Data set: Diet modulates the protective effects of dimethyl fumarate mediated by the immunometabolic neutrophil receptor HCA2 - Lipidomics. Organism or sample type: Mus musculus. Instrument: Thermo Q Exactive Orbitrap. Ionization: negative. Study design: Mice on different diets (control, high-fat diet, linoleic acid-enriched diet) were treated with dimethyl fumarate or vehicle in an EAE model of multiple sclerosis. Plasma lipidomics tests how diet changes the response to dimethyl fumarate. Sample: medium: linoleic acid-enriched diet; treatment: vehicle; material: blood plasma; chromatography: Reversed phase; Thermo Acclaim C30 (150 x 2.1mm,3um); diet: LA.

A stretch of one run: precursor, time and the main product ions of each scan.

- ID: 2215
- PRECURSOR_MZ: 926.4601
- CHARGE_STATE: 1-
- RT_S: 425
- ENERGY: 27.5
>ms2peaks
91.974:55
112.987:100
337.652:17
381.705:13
762.758:15

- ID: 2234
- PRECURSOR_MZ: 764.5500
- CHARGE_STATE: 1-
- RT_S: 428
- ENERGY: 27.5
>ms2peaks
84.954:5
91.974:8
152.997:6
160.870:2
168.044:2
279.232:3
303.233:37
704.545:4
746.466:2
764.550:100

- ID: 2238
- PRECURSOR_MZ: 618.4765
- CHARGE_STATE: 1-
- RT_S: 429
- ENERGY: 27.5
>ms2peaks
91.973:10
91.979:6
143.014:3
339.307:3
364.254:11
393.374:3
406.262:5
408.191:4
451.272:4
618.478:100

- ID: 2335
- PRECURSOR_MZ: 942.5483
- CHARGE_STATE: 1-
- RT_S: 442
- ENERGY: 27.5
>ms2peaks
86.515:7
91.975:11
92.520:7
112.987:100
118.150:9
333.554:10

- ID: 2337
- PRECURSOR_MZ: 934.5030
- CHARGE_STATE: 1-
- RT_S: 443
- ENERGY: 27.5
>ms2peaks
91.974:54
112.987:100
201.168:22
477.501:21
502.135:25

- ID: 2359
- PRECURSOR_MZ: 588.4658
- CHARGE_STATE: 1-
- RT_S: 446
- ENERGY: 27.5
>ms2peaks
91.975:3
103.131:1
109.848:1
119.862:1
163.150:1
588.467:100

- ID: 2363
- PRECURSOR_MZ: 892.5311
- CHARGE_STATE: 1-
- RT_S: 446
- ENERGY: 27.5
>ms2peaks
69.954:14
91.976:79
108.871:16
112.987:100
127.976:18
184.081:16

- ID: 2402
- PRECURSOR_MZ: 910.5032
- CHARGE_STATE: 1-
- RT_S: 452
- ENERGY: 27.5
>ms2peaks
64.984:2
69.938:3
91.974:22
112.987:100
297.945:3
324.947:3
376.377:3
889.123:3

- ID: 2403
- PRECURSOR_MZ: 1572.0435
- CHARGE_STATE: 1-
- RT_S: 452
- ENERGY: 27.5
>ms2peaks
112.987:100
112.993:19
234.376:15
246.250:16
263.121:15
279.233:53
303.220:18
343.622:17
499.214:17
610.015:21

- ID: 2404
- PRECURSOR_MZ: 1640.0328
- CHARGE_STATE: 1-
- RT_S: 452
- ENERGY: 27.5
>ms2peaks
112.738:10
112.987:100
125.841:10
135.350:12
145.740:13
454.666:22

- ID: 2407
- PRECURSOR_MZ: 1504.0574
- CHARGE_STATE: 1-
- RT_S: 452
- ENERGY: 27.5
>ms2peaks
112.083:4
208.425:4
227.202:33
228.206:8
279.233:100
280.237:25
439.366:5
452.279:7
714.511:15
715.510:15

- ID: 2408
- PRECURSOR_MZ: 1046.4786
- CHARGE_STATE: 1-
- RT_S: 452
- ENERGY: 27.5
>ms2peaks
91.972:34
91.979:30
112.987:100
135.023:6
180.974:15
352.887:7
398.195:7
407.440:7
542.986:7
686.233:8

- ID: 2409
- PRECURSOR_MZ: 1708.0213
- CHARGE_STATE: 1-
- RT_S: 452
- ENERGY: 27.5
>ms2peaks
139.896:47
179.812:58
212.505:66
328.318:72
415.980:77
603.018:97
1500.301:100

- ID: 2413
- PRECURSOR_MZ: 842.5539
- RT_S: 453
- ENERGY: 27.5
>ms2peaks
59.014:4
91.978:7
110.088:3
112.987:100
118.117:2
255.233:6
319.228:11
320.868:3
480.315:3
833.144:3

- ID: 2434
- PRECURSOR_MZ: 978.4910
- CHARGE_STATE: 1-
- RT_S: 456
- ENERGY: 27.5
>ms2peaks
74.884:9
91.972:19
91.978:35
112.987:100
281.128:9

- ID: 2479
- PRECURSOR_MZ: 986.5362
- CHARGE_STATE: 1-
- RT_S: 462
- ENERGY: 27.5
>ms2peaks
84.047:4
91.977:36
112.987:100
217.950:6
441.688:5
591.901:6
644.168:6
705.240:7
731.748:6
778.773:6

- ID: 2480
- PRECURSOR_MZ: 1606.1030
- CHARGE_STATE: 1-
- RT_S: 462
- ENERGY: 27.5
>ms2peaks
253.217:37
279.233:100
280.236:23
303.234:47
357.848:18
467.259:18
524.002:21
617.830:19
692.567:19
1355.190:23

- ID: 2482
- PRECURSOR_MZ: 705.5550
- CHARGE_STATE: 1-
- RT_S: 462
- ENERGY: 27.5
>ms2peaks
52.773:17
54.652:20
72.307:18
79.312:20
91.978:64
103.404:20
168.044:100
231.699:20
374.874:23

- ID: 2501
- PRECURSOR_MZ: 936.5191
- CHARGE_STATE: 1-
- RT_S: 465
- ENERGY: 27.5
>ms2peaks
77.919:8
91.975:38
112.987:100
296.981:9
435.872:9
861.800:9

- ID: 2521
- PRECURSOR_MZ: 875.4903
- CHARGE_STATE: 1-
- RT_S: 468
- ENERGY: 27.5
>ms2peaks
61.930:17
91.975:100
152.997:19
241.012:41
253.217:31
255.234:23
263.246:17
300.072:18
303.232:39
807.505:60

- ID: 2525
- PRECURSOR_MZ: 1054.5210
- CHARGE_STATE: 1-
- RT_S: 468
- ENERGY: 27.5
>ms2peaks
74.737:11
81.126:14
87.774:14
91.975:88
100.956:14
112.987:100

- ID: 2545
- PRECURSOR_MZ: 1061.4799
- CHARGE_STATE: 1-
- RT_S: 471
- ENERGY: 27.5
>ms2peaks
91.972:13
223.000:9
241.012:10
255.233:20
303.234:24
330.981:12
391.225:12
553.279:13
857.517:100
888.894:7

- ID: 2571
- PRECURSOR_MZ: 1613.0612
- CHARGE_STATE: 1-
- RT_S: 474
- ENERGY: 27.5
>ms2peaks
241.013:50
255.234:55
303.234:41
400.818:32
593.550:34
727.524:36
857.525:100
858.526:89
877.117:35
1108.954:39

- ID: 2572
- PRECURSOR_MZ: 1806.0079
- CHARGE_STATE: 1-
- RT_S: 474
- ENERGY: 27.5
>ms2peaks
241.013:35
255.234:29
303.230:27
468.286:25
473.784:25
746.586:29
857.522:100
858.521:81
1299.152:31
1509.454:34

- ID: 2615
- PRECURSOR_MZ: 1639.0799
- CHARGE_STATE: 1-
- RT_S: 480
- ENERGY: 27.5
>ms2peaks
241.013:34
255.233:24
267.486:16
303.234:51
486.820:17
553.286:17
716.312:20
857.513:100
1193.483:19
1370.152:24

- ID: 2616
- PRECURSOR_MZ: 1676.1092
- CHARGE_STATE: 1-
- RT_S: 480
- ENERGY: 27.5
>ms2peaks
150.481:36
175.696:48
180.792:38
205.645:45
251.801:46
279.234:100
317.824:56
555.958:54
564.226:70
978.372:67

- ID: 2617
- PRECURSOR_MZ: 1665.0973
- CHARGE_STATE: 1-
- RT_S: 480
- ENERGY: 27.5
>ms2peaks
241.013:34
281.249:59
363.991:20
537.511:21
579.293:24
883.536:62
884.543:100
894.848:25
1330.026:24
1457.344:24

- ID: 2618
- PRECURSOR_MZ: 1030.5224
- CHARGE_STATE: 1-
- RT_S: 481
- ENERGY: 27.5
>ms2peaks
91.975:24
99.969:5
112.987:100
466.891:6
538.443:6
777.067:6

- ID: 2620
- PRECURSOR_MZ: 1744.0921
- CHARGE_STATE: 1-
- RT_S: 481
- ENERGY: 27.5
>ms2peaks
135.318:44
146.897:53
154.317:44
241.013:87
266.601:65
296.080:63
303.856:78
754.431:100

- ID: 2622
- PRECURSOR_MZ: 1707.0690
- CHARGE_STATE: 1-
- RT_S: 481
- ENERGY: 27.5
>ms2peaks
162.669:30
196.185:37
270.821:47
280.795:41
282.516:41
336.043:47
834.503:57
857.523:100
858.519:67
1152.464:53

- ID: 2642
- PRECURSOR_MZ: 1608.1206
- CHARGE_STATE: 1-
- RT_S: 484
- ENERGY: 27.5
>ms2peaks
246.143:10
247.592:10
279.232:100
382.387:12
443.160:12
596.392:14
628.035:12
766.540:23
1259.533:15
1507.908:16

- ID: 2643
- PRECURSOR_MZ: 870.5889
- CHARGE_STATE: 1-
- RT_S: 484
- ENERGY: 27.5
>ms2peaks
89.025:100
91.976:78
125.059:17
213.187:22
279.233:47
325.370:17
514.949:17
548.232:17
735.858:23
758.347:18

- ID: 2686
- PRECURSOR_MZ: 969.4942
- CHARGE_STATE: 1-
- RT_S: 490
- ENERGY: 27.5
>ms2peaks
73.022:13
91.976:58
208.815:14
241.012:25
255.234:33
279.234:27
650.030:12
833.517:100
869.476:15
910.259:15

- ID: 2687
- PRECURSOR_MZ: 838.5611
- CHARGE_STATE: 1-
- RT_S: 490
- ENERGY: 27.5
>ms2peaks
91.973:26
166.078:10
203.956:10
256.852:11
267.233:53
303.233:100
424.127:10
454.426:10
560.752:10
619.104:11

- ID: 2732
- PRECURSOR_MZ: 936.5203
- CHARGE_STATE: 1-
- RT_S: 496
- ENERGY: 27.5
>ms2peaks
79.057:4
91.975:21
99.034:5
112.987:100
291.863:5
326.090:5
334.261:5
841.650:7

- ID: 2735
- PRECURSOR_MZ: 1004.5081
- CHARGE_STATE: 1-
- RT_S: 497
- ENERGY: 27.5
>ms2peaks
91.977:18
112.987:100
173.030:5
180.974:11
256.946:5
635.988:6

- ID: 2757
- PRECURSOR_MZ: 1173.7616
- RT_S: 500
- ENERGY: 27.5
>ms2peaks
91.972:8
91.978:12
239.964:4
257.156:21
432.833:4
605.385:5
779.285:4
895.561:6
955.583:6
1173.760:100

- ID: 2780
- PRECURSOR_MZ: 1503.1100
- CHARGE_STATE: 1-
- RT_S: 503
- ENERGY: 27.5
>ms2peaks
115.004:6
168.045:10
186.052:6
189.246:5
234.231:6
277.218:10
687.546:100
740.522:6
791.733:6
1197.572:7

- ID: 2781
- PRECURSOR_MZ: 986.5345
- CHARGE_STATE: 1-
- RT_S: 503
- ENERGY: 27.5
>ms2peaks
91.974:89
112.987:100
159.199:9
497.933:11
643.990:11
884.699:12

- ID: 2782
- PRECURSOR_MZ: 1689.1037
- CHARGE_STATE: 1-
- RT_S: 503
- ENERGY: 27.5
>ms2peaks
192.116:61
199.756:66
281.890:80
494.883:94
519.931:83
687.543:100
818.599:88
822.779:98

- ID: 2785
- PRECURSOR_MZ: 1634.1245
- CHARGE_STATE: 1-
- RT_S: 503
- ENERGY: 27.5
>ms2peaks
160.671:33
164.207:30
254.748:38
279.233:46
828.568:100
940.472:46
1283.929:78

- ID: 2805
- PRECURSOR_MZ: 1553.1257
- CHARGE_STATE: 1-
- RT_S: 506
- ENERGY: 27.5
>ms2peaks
168.044:9
255.234:4
283.243:3
327.233:5
687.546:100
790.545:4

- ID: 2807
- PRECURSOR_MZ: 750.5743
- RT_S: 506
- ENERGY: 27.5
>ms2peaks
78.959:4
168.044:11
224.070:2
227.202:85
255.233:100
452.279:4
480.311:3
688.551:2
689.551:3
690.558:21

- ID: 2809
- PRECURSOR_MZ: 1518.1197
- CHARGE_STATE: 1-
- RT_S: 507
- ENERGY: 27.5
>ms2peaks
112.987:94
133.022:12
149.389:11
319.561:12
342.313:12
510.614:14
519.310:17
617.384:12
687.549:100
1339.326:13

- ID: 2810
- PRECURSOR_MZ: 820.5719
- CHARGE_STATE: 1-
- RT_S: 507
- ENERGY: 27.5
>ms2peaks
59.014:32
91.972:20
91.979:17
255.233:32
271.228:100
271.255:8
281.249:62
297.244:89
327.233:10
480.312:20

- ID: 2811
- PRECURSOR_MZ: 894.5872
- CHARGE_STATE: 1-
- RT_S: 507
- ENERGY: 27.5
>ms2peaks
74.063:7
89.025:100
91.976:30
112.987:7
255.235:11
327.235:9
377.456:7
423.758:8
480.898:8
758.654:8

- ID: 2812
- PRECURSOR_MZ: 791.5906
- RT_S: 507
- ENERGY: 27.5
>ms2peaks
89.025:38
91.978:13
168.044:22
255.233:100
256.237:49
283.243:36
284.247:24
327.233:45
328.236:44
687.547:16

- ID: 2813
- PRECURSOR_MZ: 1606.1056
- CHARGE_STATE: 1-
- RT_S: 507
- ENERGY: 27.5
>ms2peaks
185.840:39
196.442:38
255.234:100
256.240:34
277.216:85
300.596:41
412.652:45
465.166:46
1035.278:52
1075.734:54

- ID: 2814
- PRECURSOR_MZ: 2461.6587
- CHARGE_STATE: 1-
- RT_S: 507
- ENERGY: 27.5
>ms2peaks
179.154:49
345.801:63
405.202:57
464.636:67
531.041:77
741.211:69
747.808:77
760.564:77
2031.050:100

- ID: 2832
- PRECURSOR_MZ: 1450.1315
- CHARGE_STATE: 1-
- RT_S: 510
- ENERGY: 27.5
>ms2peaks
168.044:7
687.545:100

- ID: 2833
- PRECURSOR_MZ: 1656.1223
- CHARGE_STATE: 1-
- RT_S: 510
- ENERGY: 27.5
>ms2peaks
255.233:71
256.237:12
283.243:32
327.234:100
328.237:21
480.309:15
759.407:11
790.547:39
791.544:27
875.944:10

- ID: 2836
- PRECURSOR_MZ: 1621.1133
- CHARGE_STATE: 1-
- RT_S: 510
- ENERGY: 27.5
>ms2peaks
112.987:98
136.328:14
168.317:14
247.491:18
413.813:20
498.328:19
518.063:22
687.543:100
688.548:84
997.094:27

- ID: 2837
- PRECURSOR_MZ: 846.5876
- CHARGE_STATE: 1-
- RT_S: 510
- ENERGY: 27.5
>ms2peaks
59.014:15
91.972:7
91.978:8
224.068:6
279.233:100
281.248:7
299.259:37
346.673:5
719.511:5
786.577:5

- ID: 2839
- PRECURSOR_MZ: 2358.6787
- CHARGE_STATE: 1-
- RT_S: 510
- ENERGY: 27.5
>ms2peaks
168.044:7
194.414:5
232.569:5
327.233:12
339.615:5
388.589:6
389.097:6
687.546:100
688.548:20
2131.545:10

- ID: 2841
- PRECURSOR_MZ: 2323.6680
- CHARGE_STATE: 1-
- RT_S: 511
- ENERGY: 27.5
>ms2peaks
359.644:14
382.217:14
472.583:13
630.745:16
687.547:100
688.540:21
781.496:18
1042.293:19
1124.313:18
1272.649:19

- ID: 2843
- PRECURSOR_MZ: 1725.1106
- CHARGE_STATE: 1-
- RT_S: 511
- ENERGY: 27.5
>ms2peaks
125.294:39
163.266:46
183.797:51
202.211:58
205.321:48
245.941:54
411.623:72
443.905:69
497.927:70
1316.842:100

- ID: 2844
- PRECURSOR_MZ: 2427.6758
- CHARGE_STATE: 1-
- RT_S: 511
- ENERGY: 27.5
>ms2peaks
172.591:28
300.215:31
687.548:100
772.135:42
895.288:43
1042.232:46
1073.797:47
1225.262:49

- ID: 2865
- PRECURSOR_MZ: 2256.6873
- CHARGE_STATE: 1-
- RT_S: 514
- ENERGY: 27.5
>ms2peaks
406.218:19
472.435:18
629.332:20
687.547:100
688.558:34
735.749:17
805.979:20

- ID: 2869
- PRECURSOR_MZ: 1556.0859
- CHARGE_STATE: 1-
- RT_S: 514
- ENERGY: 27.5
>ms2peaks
227.203:57
255.234:100
256.237:24
283.243:21
327.234:46
328.235:23
688.546:22
690.511:24
790.528:19
791.549:25

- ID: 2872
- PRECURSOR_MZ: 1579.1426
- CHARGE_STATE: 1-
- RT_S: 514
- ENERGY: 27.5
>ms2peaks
108.995:3
127.809:3
168.044:7
194.935:4
251.204:4
420.795:6
687.547:100
1000.003:7
1010.828:7

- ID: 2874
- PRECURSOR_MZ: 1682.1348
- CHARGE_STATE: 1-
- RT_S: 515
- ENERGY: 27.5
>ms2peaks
181.881:32
205.741:37
253.971:43
281.250:60
283.243:58
327.233:100
647.355:53
817.557:68
963.067:67
1589.106:61

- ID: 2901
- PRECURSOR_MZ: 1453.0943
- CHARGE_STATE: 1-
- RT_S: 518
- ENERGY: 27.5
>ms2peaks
168.045:18
307.269:9
551.384:10
687.546:100
698.465:9
707.052:9
741.000:10
933.149:10
1294.983:10
1329.764:11

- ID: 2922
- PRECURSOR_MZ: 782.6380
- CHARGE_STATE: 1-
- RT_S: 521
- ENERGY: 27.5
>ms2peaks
78.959:12
168.044:45
722.617:100

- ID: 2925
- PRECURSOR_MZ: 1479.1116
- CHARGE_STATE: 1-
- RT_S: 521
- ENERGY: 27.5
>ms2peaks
108.114:5
155.118:5
168.044:12
203.880:5
253.948:6
687.546:100
856.736:5
1066.214:6

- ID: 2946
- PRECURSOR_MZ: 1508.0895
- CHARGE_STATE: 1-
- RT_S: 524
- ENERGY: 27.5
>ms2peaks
168.044:3
227.202:13
253.218:100
255.233:33
281.249:39
452.279:3
480.315:5
716.525:42

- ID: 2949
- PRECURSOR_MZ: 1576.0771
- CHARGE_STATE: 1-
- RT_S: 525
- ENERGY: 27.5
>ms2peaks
112.987:100
112.993:15
127.931:17
218.334:18
253.219:27
293.974:23
305.830:23
626.693:28
718.522:33
766.569:27

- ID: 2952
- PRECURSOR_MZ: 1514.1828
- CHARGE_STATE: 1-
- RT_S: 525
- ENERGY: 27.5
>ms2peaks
168.044:11
220.733:10
228.076:10
253.216:10
426.885:9
722.616:100
806.241:11
858.672:11
1139.312:12
1369.820:11

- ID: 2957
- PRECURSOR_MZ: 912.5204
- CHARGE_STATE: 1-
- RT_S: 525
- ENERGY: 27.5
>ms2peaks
91.975:100
112.987:41
141.053:18
333.942:17
444.803:19
583.112:20
724.100:20
774.830:19

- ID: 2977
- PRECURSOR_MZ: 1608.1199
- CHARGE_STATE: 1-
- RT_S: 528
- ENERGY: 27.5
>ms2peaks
168.044:2
224.069:3
255.233:39
259.243:6
303.233:100
480.310:10
766.540:36

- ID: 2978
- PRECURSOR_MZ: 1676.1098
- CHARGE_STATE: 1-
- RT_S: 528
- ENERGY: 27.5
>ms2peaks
115.391:14
118.339:15
118.882:16
143.016:20
157.124:17
303.233:100
427.865:34
582.971:34
1467.506:37

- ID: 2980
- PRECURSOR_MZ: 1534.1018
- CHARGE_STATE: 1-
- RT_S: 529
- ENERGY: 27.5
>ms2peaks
144.610:10
199.171:15
253.217:100
253.240:10
255.233:39
281.249:69
303.234:15
397.222:10
716.524:30
723.806:10

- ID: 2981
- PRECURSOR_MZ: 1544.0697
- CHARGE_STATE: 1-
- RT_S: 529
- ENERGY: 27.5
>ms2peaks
191.589:14
255.233:88
256.235:25
264.936:14
283.244:32
284.241:13
327.233:100
328.237:22
740.200:15
864.254:17

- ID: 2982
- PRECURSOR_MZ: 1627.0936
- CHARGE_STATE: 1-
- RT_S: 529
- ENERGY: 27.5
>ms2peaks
112.987:100
198.859:32
234.858:30
256.330:24
262.220:26
392.299:33
639.078:42
863.246:36
874.635:40
1466.229:41

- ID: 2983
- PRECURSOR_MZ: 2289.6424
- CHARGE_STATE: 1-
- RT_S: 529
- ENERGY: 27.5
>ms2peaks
227.205:19
253.217:100
255.233:62
269.620:18
281.249:43
303.233:76
450.584:18
716.520:85
766.532:46
2177.557:27

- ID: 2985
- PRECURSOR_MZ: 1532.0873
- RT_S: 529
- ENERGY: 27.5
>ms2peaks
134.044:26
199.171:80
255.233:72
292.481:26
303.234:100
450.828:26
690.508:42
766.543:40

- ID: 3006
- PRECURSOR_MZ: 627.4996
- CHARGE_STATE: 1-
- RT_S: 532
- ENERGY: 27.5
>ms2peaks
91.977:5
271.895:2
278.086:2
351.658:2
627.500:100

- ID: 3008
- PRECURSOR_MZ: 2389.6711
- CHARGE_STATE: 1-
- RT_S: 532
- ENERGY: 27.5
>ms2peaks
255.233:40
255.258:3
259.244:5
303.233:100
304.237:7
480.311:11
766.540:44
767.539:9
1438.408:3
2326.167:3

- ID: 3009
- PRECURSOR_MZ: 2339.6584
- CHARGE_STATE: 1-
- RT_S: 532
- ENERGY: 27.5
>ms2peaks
253.218:39
255.234:59
281.249:15
303.232:100
304.238:12
480.311:13
716.527:26
766.544:54
767.543:12
2218.721:10

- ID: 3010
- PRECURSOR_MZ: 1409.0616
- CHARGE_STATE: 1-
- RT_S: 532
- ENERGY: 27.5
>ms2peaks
255.233:28
303.233:79
480.311:9
627.500:100
701.362:6
724.317:7
766.540:23
835.406:7
1258.008:8

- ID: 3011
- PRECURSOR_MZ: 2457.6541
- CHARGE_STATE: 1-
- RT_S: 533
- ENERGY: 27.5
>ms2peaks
246.032:30
256.861:39
303.233:100
868.034:47
1467.365:50

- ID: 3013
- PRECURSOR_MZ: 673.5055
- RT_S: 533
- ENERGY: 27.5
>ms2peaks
59.014:6
91.976:100
170.118:9
239.934:8
564.030:10

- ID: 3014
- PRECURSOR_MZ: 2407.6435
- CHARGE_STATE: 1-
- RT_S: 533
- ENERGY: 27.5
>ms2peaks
169.049:45
209.252:46
667.357:76
1034.250:79
1938.938:100

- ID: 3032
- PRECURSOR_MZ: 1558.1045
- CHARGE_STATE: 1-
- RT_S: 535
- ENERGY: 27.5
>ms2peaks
253.217:82
253.240:9
255.234:72
281.250:17
303.233:100
480.312:13
716.525:33
766.540:42
1007.807:8
1135.926:10

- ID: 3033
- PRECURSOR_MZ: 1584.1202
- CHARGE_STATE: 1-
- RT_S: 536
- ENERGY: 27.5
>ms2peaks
253.218:62
255.232:43
259.243:9
281.249:75
303.233:100
480.312:9
716.518:9
742.540:31
766.540:31
792.560:10

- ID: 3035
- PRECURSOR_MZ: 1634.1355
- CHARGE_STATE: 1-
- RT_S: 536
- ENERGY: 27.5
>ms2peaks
168.044:3
224.070:3
255.233:22
259.243:7
281.249:21
303.233:100
480.310:6
506.326:5
766.541:19
792.556:19

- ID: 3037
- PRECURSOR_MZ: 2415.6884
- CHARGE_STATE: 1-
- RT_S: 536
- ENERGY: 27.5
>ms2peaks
255.234:33
281.249:19
303.233:100
304.236:10
480.310:11
766.542:35
767.545:7
792.560:23
848.911:7
1210.631:7

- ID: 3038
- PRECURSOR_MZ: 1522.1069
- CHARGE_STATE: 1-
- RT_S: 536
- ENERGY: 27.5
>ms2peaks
152.997:7
218.748:4
221.205:4
222.157:4
225.452:4
241.218:33
288.293:100
310.529:4
327.126:4
740.547:48

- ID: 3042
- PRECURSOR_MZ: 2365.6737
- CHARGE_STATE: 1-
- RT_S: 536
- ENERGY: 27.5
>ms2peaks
253.218:19
255.234:47
277.159:10
281.249:29
303.233:100
480.312:17
545.201:13
766.543:47
854.002:15

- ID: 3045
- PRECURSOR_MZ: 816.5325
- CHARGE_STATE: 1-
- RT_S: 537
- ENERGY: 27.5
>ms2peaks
91.972:48
91.978:67
253.217:26
255.233:51
259.243:14
268.329:9
279.234:56
281.249:36
303.234:100
412.859:9

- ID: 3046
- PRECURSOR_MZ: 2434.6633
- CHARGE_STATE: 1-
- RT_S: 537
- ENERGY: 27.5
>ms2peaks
174.149:58
263.204:78
303.234:100
438.839:83
683.322:90
687.032:82
759.514:84
1477.166:100

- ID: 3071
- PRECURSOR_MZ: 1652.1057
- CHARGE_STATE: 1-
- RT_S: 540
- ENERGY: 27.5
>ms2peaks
119.458:50
137.426:55
152.493:51
161.498:50
190.270:62
194.010:57
321.459:65
348.780:87
526.878:77
839.179:100

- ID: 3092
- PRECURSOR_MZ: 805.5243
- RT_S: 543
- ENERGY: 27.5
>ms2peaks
91.978:5
255.233:30
256.237:34
257.240:17
258.241:5
279.233:71
280.237:100
281.240:55
282.242:18
745.547:12

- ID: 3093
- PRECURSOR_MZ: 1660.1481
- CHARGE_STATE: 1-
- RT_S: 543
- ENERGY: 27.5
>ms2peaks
248.685:73
310.244:67
340.568:82
368.034:74
440.030:76
448.743:77
945.360:91
1252.141:100
1284.529:94
1290.547:90

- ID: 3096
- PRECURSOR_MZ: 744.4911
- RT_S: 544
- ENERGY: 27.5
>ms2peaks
59.014:4
89.025:4
168.044:6
255.233:35
256.237:34
257.240:13
279.233:91
280.237:100
281.240:41
536.508:5

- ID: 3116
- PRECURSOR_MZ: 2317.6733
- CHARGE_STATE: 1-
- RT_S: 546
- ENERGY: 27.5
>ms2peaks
255.233:32
279.233:100
280.236:8
480.310:7
742.540:47
743.545:8

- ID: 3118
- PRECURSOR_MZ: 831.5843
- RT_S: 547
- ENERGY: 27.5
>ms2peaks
279.233:80
280.237:100
281.241:59
282.251:46
283.243:29
284.247:20
327.232:42
328.237:36
521.306:11
771.560:15

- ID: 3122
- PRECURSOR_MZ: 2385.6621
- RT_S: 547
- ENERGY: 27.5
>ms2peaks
183.481:51
212.913:66
261.860:65
279.233:93
332.772:74
338.589:65
412.343:64
698.041:77
979.136:86
2313.420:100

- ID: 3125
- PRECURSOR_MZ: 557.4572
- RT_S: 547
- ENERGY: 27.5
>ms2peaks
61.942:4
63.991:4
91.972:6
91.978:9
190.887:4
286.842:4
495.457:14
511.497:4
539.450:11
557.458:100

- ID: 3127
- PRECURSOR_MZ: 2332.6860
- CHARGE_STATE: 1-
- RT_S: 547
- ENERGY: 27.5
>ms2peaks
255.233:29
279.233:100
280.236:13
415.295:11
628.258:12
742.544:50
786.863:14
1288.059:14
1405.135:15
1677.300:15

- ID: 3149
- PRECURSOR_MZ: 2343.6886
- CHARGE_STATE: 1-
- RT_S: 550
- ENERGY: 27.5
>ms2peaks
255.233:21
279.233:100
280.237:9
281.249:17
480.308:5
742.541:32
743.546:6
768.556:15
769.558:4
